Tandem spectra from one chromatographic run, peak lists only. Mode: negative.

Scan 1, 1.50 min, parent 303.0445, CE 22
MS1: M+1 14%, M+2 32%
116.0290 32
116.0450 21
129.0512 7
201.0915 9
203.0774 100
204.0791 13
237.0843 18
245.0870 74
246.0876 17
267.0696 10

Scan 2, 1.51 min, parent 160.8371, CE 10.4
118.0269 17
120.0442 11
129.8649 26
149.0284 20
160.8377 100

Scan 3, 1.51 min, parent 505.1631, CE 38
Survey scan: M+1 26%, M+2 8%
116.0310 4
203.0764 11
204.0793 6
237.0837 100
238.0574 4
238.0875 10
239.0774 4
239.0950 3
245.0863 8
306.9854 2

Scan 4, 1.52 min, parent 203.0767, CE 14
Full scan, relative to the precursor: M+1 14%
102.0224 56
116.0448 85
117.0497 100
125.8670 45
133.0321 18
142.0653 32
145.0556 39
157.0730 24
166.8040 40
166.8300 21

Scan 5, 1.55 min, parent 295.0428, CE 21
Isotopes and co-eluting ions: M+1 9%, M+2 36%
237.0853 100
238.0823 8
239.0828 5

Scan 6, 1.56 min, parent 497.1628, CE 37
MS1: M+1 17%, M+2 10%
139.9644 2
237.0854 100
238.0897 7
239.0526 2
239.0827 7

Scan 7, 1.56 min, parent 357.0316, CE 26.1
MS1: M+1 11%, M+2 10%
116.0306 9
149.0576 8
162.7991 12
237.0838 100
238.0791 19
239.0788 17
245.0793 8
249.0352 11
254.9806 15
319.0022 8

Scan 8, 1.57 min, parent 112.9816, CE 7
112.9714 40
112.9828 100

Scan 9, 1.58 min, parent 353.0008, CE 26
126.9004 5
171.9435 4
176.8927 4
236.8503 6
237.0847 100
238.0839 10
239.0882 3
260.8412 3
260.8643 5
319.0040 3

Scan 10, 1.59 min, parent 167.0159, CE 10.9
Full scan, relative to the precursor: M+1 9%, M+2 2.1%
120.9849 68
122.9318 65
123.0074 31
125.0127 83
125.0902 100
132.8634 19
135.9034 71
137.9155 32
150.9607 22
167.0175 77

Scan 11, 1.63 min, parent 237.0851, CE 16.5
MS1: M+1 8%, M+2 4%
106.9753 7
152.0360 1
159.0401 2
165.0240 1
172.8933 1
180.9096 3
190.0375 1
219.8573 6
235.0689 1
237.0836 100

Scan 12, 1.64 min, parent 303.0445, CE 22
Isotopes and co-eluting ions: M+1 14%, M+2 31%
116.0318 69
116.0462 28
159.0881 11
201.0973 17
203.0766 100
204.0448 16
204.0823 12
237.0760 13
245.0875 57
246.0890 19

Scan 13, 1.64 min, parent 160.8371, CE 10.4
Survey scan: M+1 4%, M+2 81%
116.9173 12
118.0268 19
119.0197 21
129.8353 10
160.8391 100

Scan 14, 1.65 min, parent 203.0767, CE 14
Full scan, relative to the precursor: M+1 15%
116.0458 100
116.9889 36
117.0159 43
125.8668 78
142.0642 53
144.8626 46
159.0847 35
166.8137 78
166.8291 35
168.8619 33

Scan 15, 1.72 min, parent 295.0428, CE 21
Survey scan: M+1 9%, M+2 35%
155.9263 2
183.8652 2
237.0844 100
238.0868 12
239.0618 2
239.0818 8

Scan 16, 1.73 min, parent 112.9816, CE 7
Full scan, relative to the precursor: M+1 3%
112.9727 100
112.9911 65

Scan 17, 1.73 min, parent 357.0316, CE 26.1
128.8964 11
142.0632 13
154.8999 11
203.0785 15
237.0534 32
237.0861 100
238.0899 23
239.0902 14
240.0869 16
245.0897 15

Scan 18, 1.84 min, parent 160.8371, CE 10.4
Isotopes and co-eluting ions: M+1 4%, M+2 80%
105.0188 18
106.0205 10
113.0160 8
114.9194 26
118.0193 26
118.9196 10
125.8759 6
140.9955 22
145.8747 40
160.8374 100

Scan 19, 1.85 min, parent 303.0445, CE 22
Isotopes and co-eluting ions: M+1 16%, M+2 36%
116.0301 71
116.0463 30
128.8889 13
201.0969 15
203.0508 25
203.0771 100
237.0853 23
245.0445 25
245.0847 77
267.0699 17

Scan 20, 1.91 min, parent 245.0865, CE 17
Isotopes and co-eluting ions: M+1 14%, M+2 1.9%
116.0249 21
116.0469 50
130.0609 9
149.0541 9
160.0914 13
165.0885 18
168.0385 15
203.0450 11
203.0740 100
204.0763 28

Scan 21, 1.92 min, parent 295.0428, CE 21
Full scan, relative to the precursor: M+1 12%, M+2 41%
142.9748 2
237.0843 100
238.0570 4
238.0885 12
239.0845 3

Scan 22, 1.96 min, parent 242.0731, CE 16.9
116.0321 53
116.0454 75
130.0612 23
142.0633 22
148.0490 27
152.9881 37
168.0193 18
168.0389 79
203.0757 100
242.0692 33

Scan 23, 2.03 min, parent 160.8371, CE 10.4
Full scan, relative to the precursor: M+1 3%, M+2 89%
116.9211 10
133.0238 4
160.8373 100

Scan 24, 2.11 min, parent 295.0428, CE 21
163.0261 2
237.0850 100
238.0872 9
239.0804 5
295.0459 2

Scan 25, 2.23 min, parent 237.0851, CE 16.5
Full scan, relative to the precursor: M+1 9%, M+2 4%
106.9766 9
107.9634 3
142.9827 2
163.0032 2
172.9166 2
192.0445 1
193.0592 2
194.0220 2
205.0346 2
237.0850 100

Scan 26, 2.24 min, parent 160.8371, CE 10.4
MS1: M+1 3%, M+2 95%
104.0329 19
118.9196 15
118.9958 15
127.8623 9
145.8772 23
160.8391 100

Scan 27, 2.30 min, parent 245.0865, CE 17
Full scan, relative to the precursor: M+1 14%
116.0278 100
116.0478 59
129.0541 42
142.0632 41
159.0878 43
200.9184 34
201.0949 47
203.0735 94
204.0647 39
204.0824 38

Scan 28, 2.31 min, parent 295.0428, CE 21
102.9469 2
160.8370 3
207.0581 2
237.0046 2
237.0845 100
238.0882 11
239.0825 6

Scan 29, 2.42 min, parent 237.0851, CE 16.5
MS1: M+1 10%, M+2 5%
106.9734 3
110.9049 2
138.9156 1
152.0145 2
170.9442 1
193.0565 1
200.8925 2
201.8110 2
207.0461 2
237.0850 100

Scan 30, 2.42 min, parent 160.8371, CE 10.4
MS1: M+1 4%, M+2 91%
104.9154 13
116.9462 6
116.9587 3
118.9821 4
160.8386 100

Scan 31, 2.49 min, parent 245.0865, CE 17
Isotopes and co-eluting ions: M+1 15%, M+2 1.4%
116.0311 72
116.0470 66
117.0456 15
136.9446 11
142.0613 15
148.0439 13
159.0860 12
190.9281 13
203.0555 34
203.0773 100

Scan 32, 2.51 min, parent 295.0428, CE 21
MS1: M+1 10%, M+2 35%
134.8900 2
152.0230 2
237.0852 100
238.0272 2
238.0683 5
238.0912 14
239.0792 9
240.0560 2

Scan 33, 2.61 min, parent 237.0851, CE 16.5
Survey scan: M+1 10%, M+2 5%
106.9770 4
159.0419 3
165.0370 3
172.8708 2
179.0646 4
180.8449 4
193.0592 4
218.9132 3
219.8573 3
237.0855 100

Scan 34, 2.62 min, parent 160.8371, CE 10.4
116.9180 5
118.0079 8
160.8378 100

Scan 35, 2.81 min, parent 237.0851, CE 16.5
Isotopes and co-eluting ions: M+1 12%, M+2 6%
106.9671 4
152.9045 4
156.9009 3
156.9262 2
156.9524 3
159.0445 3
193.0602 4
195.0750 3
203.8257 3
237.0852 100

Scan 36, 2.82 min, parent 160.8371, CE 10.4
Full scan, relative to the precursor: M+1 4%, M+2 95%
116.9249 10
160.8371 100

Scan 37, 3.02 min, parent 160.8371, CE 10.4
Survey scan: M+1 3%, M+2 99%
111.5806 9
120.9333 3
160.8374 100

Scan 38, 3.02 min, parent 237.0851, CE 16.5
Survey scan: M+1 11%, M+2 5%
116.9249 3
130.9920 4
162.8656 3
178.9876 3
190.9758 3
193.0513 3
201.8307 3
207.0790 4
219.8374 3
237.0856 100

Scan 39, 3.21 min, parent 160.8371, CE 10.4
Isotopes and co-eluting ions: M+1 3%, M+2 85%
104.0329 50
108.9699 11
116.9135 46
116.9324 31
118.0116 25
120.9162 100
142.9919 44

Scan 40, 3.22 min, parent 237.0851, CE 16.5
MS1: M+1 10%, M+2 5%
106.9768 8
112.9915 4
158.0115 3
163.0254 3
164.8402 4
174.8864 4
193.1173 5
207.0693 5
216.9804 4
237.0840 100

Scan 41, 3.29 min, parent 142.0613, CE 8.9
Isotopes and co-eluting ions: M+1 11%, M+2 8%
100.0373 26
115.0196 98
116.0292 38
116.0459 100
123.8910 59
126.0146 53

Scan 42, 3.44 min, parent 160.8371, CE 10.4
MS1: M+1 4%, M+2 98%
118.0267 36
118.8948 7
118.9061 16
119.0203 22
121.0267 9
124.8869 5
160.8379 100

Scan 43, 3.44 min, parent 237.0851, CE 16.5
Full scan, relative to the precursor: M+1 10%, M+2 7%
106.9583 3
106.9772 8
151.1047 5
155.0048 6
190.9796 4
193.0616 4
200.9024 3
201.8335 4
207.0786 3
237.0861 100

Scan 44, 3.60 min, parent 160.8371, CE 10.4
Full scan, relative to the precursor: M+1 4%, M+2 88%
116.8834 17
116.9249 23
160.8359 100

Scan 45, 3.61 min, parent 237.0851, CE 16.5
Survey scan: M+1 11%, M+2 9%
106.9623 7
106.9761 5
142.0580 3
195.0967 6
201.8025 3
201.8285 6
201.8760 5
207.0644 5
217.0369 3
237.0849 100

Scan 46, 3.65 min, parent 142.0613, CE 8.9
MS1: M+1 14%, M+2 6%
100.0378 12
109.8951 3
115.0313 7
116.0468 19
117.0495 15
140.0212 4
140.0500 2
142.0634 100

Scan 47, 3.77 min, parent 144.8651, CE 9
100.9520 16
106.0252 4
125.0198 39
140.0707 7
144.8626 100

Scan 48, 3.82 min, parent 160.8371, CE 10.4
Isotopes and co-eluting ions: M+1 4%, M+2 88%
118.9949 10
134.8698 16
143.8636 4
160.8374 100

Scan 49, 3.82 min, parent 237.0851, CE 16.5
135.0784 10
142.9619 4
152.1093 5
159.0117 4
163.0123 6
195.0813 5
195.0991 4
201.9105 4
207.0667 4
237.0834 100

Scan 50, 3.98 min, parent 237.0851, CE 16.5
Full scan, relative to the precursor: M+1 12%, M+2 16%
106.9725 6
135.9961 4
137.0214 5
151.1053 7
152.1134 4
154.9801 3
170.9819 4
176.8792 4
195.0941 5
237.0863 100

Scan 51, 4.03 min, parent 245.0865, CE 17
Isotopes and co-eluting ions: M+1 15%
113.0199 26
116.0470 69
137.0134 29
140.9900 21
142.0591 41
164.9374 26
166.0767 20
183.0898 33
203.0773 100
228.9113 22

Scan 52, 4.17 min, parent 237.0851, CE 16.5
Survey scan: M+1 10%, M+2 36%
135.0761 4
151.0890 6
151.1099 31
166.8628 6
190.9881 6
194.8978 5
195.0915 27
196.0768 7
207.0682 8
237.0816 100

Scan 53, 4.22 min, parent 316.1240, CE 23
107.9922 100
108.9953 16
144.8584 13
156.8782 12
178.0803 19
194.8928 12
196.0414 11
256.9756 17
288.0951 27
316.1240 12

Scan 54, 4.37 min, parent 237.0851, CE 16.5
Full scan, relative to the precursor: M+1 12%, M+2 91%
106.9659 9
106.9776 8
149.0940 9
151.1079 62
193.0497 6
195.0718 14
195.0974 43
195.1365 6
207.0793 9
237.0847 100

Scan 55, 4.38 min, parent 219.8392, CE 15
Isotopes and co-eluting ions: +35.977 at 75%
141.8440 20
141.8614 16
149.0799 14
166.8611 78
168.8382 22
168.8603 29
184.8739 15
185.8698 16
201.8288 100
203.8198 47

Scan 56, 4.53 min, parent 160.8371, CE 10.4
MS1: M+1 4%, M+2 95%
104.9191 3
116.9020 4
116.9162 4
143.8585 23
160.8372 100

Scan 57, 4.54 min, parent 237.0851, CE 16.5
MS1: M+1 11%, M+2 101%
106.9789 17
135.0524 6
136.0002 9
149.0895 6
151.0882 21
151.1081 52
195.0532 6
195.0966 73
201.8761 6
237.0847 100

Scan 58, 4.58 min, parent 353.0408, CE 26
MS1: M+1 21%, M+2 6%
108.9772 8
195.0260 11
195.0397 12
215.0058 12
216.0004 13
248.8410 8
271.0690 13
272.0775 7
289.0751 8
353.0412 100

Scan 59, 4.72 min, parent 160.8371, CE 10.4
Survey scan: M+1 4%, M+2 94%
116.9222 100
143.8542 40

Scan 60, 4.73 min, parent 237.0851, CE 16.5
133.9904 11
136.0048 5
151.1062 15
174.8644 6
188.9926 5
189.9945 6
195.0632 7
195.0976 18
218.9803 6
237.0840 100

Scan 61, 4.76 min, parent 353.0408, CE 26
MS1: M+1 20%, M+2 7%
156.9879 5
181.0514 6
195.0406 14
196.0502 5
215.9930 4
271.0706 13
272.0818 5
273.0829 6
289.0801 8
353.0424 100

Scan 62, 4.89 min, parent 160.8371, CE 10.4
117.8983 20
118.0154 37
143.8721 26
149.0497 16
160.8365 100

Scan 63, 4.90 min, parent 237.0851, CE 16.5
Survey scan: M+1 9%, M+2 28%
136.0026 8
151.0928 10
151.1060 10
152.9736 8
154.9911 7
189.0032 8
195.0981 12
201.8316 9
216.9858 8
237.0834 100

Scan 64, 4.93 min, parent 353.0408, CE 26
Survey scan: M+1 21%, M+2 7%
167.0465 11
195.0416 26
196.0344 12
214.9972 11
216.0054 10
217.0018 7
273.0439 9
273.0816 21
289.0716 6
353.0390 100

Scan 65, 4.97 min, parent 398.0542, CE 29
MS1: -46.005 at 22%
105.0190 3
114.0176 10
181.0147 3
182.0238 100
183.0007 3
183.0258 6
270.9493 2
304.0477 3

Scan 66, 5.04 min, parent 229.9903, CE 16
113.0115 12
115.0063 9
141.0065 28
147.0166 25
161.0116 100
162.0062 26
182.0226 16
187.8659 11
209.9899 10
229.9886 65

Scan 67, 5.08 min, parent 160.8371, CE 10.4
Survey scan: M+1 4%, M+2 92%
113.9995 19
116.9173 7
118.0269 35
119.0467 30
143.8417 10
160.8379 100

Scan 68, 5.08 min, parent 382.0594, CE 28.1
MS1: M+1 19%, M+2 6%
115.0272 2
161.0106 19
161.9888 7
162.0183 10
178.9716 3
181.9928 2
209.9824 6
229.9900 100
230.9922 13
231.9829 5

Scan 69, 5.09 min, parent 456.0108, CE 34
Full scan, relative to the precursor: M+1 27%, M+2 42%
114.0186 5
181.0184 3
182.0240 100
183.0026 5
183.0259 10
229.9929 2
398.0067 3
398.0517 7
399.0497 2

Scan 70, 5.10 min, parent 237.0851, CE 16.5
102.9530 6
106.9768 14
139.0302 5
170.9843 5
193.0353 6
193.0597 5
195.0970 13
195.1307 10
201.8118 5
237.0861 100

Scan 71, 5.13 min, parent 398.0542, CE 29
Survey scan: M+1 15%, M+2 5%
114.0182 7
182.0243 100
183.0272 13
304.0508 2

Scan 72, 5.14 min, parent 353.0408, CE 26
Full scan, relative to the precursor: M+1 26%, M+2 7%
172.8690 8
181.0599 9
190.9899 8
195.0425 22
216.0048 8
266.9786 12
272.0581 8
272.0792 10
274.0888 9
353.0423 100

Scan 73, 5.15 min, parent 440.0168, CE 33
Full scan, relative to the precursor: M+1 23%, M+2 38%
161.0123 3
162.0049 2
162.0175 2
209.9808 5
229.9899 100
230.9919 10
231.9882 5

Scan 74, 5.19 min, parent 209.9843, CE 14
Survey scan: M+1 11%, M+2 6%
108.9883 15
114.0065 12
115.0271 14
141.0053 23
161.0116 100
161.9915 21
162.0173 44
178.0137 15
193.8925 14
209.9842 49

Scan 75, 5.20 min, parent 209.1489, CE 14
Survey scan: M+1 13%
115.0271 10
133.0576 10
140.9922 14
141.0061 11
154.9439 10
161.0097 100
162.0146 47
178.0138 10
181.9883 13
209.1488 15

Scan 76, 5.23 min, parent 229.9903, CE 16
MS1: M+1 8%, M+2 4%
114.0181 14
147.0050 11
160.9815 16
161.0102 100
161.9887 33
162.0150 36
178.9863 10
182.0213 11
209.9861 18
229.9877 67

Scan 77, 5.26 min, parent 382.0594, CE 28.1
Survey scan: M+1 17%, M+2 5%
115.0274 2
161.0118 17
161.9870 6
162.0181 14
178.9881 3
209.9839 12
229.9899 100
230.9925 11
231.9868 4

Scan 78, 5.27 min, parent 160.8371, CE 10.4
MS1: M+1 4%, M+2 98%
108.0197 17
113.0083 71
114.0066 20
114.9999 10
140.9910 9
141.0039 28
141.9967 10
143.8571 13
144.8600 8
160.8383 100

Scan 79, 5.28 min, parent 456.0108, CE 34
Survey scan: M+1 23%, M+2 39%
114.0198 6
161.0111 2
182.0248 100
183.0268 10
229.9880 6
245.9849 3
304.0397 2
397.9860 2
398.0562 10
399.0594 4

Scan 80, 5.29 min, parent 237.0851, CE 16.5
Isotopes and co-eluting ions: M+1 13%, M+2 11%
141.9823 7
148.0447 12
151.1056 5
170.9656 6
193.0385 8
195.1018 5
210.9963 5
216.9871 7
219.8403 6
237.0851 100

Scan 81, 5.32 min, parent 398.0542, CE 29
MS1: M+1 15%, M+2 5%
105.0192 3
114.0181 10
182.0243 100
183.0265 11
245.9793 2

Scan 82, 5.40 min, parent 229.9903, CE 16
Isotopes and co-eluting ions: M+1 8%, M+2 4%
114.0085 15
115.0257 14
147.0165 35
161.0112 100
161.9849 34
162.0149 43
178.0137 18
209.9599 20
209.9857 15
229.9886 46

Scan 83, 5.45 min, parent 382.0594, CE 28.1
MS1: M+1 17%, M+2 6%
161.0122 19
161.9866 6
162.0152 11
162.9991 3
178.9504 4
189.9627 3
209.9794 7
229.9905 100
230.9646 8
230.9934 14

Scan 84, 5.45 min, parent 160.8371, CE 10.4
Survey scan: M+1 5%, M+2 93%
113.0123 26
114.0178 23
116.9110 8
116.9249 31
117.9174 29
118.8936 7
140.9868 19
141.0160 10
142.0059 44
160.8369 100

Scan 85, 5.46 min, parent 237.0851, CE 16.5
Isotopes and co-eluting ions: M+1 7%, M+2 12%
106.9782 9
151.0960 5
178.9868 5
195.0395 6
196.1387 5
216.9855 9
218.9832 5
220.8527 7
220.8706 5
237.0860 100

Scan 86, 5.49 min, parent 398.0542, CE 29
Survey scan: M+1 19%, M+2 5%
114.0179 14
115.0246 2
162.0181 2
182.0234 100
183.0276 10
197.0471 2
272.9883 2
304.0437 3

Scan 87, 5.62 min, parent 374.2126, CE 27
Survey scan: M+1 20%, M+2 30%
149.8969 100
186.8511 65
192.8941 71
212.9717 64
233.1127 64
243.0798 77
306.9760 88
314.9955 73
328.9718 68
338.2401 55

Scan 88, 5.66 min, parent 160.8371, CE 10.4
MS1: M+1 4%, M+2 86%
100.9241 10
118.9213 27
118.9992 15
121.0237 13
126.9198 19
143.8626 20
160.8371 100

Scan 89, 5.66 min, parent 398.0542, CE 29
114.0170 10
162.0184 4
182.0236 100
183.0048 5
183.0284 11
229.9700 3
229.9880 3
230.9916 4
246.9787 4
248.9822 4

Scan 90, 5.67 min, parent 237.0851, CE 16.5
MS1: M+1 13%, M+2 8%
126.9705 6
128.8893 6
144.8661 8
151.1062 7
166.9885 9
182.9532 7
198.9947 10
199.0336 6
207.8402 6
237.0845 100

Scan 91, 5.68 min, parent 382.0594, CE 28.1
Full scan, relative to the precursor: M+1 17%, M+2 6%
161.0104 14
161.9879 4
162.0174 10
209.9594 5
209.9833 7
229.9906 100
230.9686 8
230.9917 14
302.1823 5
347.2171 5

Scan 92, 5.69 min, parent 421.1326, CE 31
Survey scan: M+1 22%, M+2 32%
137.0217 64
146.9828 49
196.9688 100
198.9720 62
217.0368 56
240.9164 59
265.0214 62
278.9782 67
318.9760 53
342.9859 49

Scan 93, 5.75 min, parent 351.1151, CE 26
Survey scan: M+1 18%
195.0396 9
213.9977 25
215.0032 49
246.9913 8
266.9788 10
271.1635 100
272.1247 25
272.1689 15
310.9854 10
351.1194 93

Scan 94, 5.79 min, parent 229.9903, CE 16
114.0111 23
115.0251 22
116.9910 17
161.0074 100
161.9881 29
162.0158 42
187.8667 40
209.9809 28
210.9720 17
229.9891 89

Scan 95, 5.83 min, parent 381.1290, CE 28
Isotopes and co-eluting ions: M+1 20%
161.0098 20
162.0169 12
209.9855 14
229.9901 100
230.9899 7
286.1497 32
287.1535 5
301.1744 24
302.1787 10
347.2119 5

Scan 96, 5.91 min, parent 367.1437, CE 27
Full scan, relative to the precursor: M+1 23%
144.9510 8
162.8282 12
166.8775 11
214.9995 11
268.9667 7
287.1582 19
290.9843 8
352.0332 37
353.0374 11
367.1440 100

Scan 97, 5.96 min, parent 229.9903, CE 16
115.0230 18
140.9552 19
161.0093 100
161.9547 14
162.0126 37
185.8707 34
187.8681 42
189.8651 19
210.9811 32
229.9886 59

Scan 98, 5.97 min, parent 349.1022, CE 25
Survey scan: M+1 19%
215.0055 19
269.1470 100
270.1481 19
271.1631 83
272.1623 11
291.0412 12
319.0149 19
334.0009 13
335.0054 18
349.1029 52

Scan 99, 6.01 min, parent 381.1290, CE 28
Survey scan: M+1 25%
161.0111 17
162.0196 10
209.9855 13
229.9915 100
230.9956 7
286.1511 29
287.1564 12
301.1741 16
302.1766 8
381.1295 25

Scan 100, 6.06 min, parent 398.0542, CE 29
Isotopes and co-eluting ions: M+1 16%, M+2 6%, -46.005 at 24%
113.0074 3
114.0177 17
115.0258 3
135.0077 3
182.0231 100
183.0241 7
197.0472 4
204.9629 3
304.0430 5
380.9925 3

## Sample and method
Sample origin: Homo sapiens
Mass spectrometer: Agilent 6550 QTOF
Preparation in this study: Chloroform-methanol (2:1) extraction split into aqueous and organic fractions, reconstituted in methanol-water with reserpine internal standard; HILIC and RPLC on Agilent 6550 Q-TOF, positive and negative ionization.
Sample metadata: material: follicular fluid; method: RPLC negative mode; fertility status: Control; sample source: Follicular fluid
Dataset: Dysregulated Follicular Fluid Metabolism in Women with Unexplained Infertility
